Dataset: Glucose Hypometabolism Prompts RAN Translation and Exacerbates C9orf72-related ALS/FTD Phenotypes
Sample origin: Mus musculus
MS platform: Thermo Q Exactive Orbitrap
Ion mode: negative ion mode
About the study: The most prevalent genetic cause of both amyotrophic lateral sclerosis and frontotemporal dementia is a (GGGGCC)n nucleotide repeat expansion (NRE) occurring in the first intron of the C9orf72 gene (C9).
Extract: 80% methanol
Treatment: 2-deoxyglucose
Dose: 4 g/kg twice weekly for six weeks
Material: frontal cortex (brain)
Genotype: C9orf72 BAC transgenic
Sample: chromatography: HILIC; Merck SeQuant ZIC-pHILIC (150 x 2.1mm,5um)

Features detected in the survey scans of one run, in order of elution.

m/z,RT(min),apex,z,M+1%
232.979,7.68,7.4e4,-,-
285.093,7.68,4.7e4,-,-
322.009,7.68,4.3e4,-,-
149.944,7.68,4.1e4,-,-
401.057,7.68,3.9e4,-,-
237.088,7.68,2.9e4,-,-
179.045,7.68,2.8e4,-,-
352.141,7.70,4.0e5,-,-
322.060,7.70,3.2e5,1,14
189.004,7.70,2.9e5,1,8
222.098,7.70,1.8e5,-,-
147.946,7.70,8.6e4,-,-
427.116,7.70,8.3e4,-,-
215.993,7.70,5.7e4,-,-
370.115,7.70,4.6e4,-,-
344.111,7.70,3.8e4,-,-
199.072,7.70,2.9e4,-,-
141.023,7.70,2.8e4,-,-
356.071,7.70,2.8e4,-,-
125.900,7.72,7.8e4,-,-
94.030,7.72,6.0e4,-,-
132.868,7.72,5.3e4,-,-
287.051,7.72,3.5e4,-,-
202.026,7.72,3.2e4,-,-
219.007,7.72,2.9e4,-,-
400.125,7.72,2.8e4,-,-
243.062,7.74,3.5e5,1,11
385.147,7.74,1.4e5,-,-
339.086,7.74,1.1e5,-,-
281.126,7.74,2.9e4,-,-
352.088,7.76,3.0e5,1,15
393.101,7.76,1.3e5,-,-
382.115,7.76,6.6e4,-,-
471.170,7.76,4.0e4,-,-
351.104,7.76,3.2e4,-,-
549.211,7.78,1.7e5,1,19
447.159,7.78,6.4e4,-,-
350.109,7.78,4.2e4,-,-
203.023,7.78,3.7e4,-,-
127.076,7.78,2.7e4,-,-
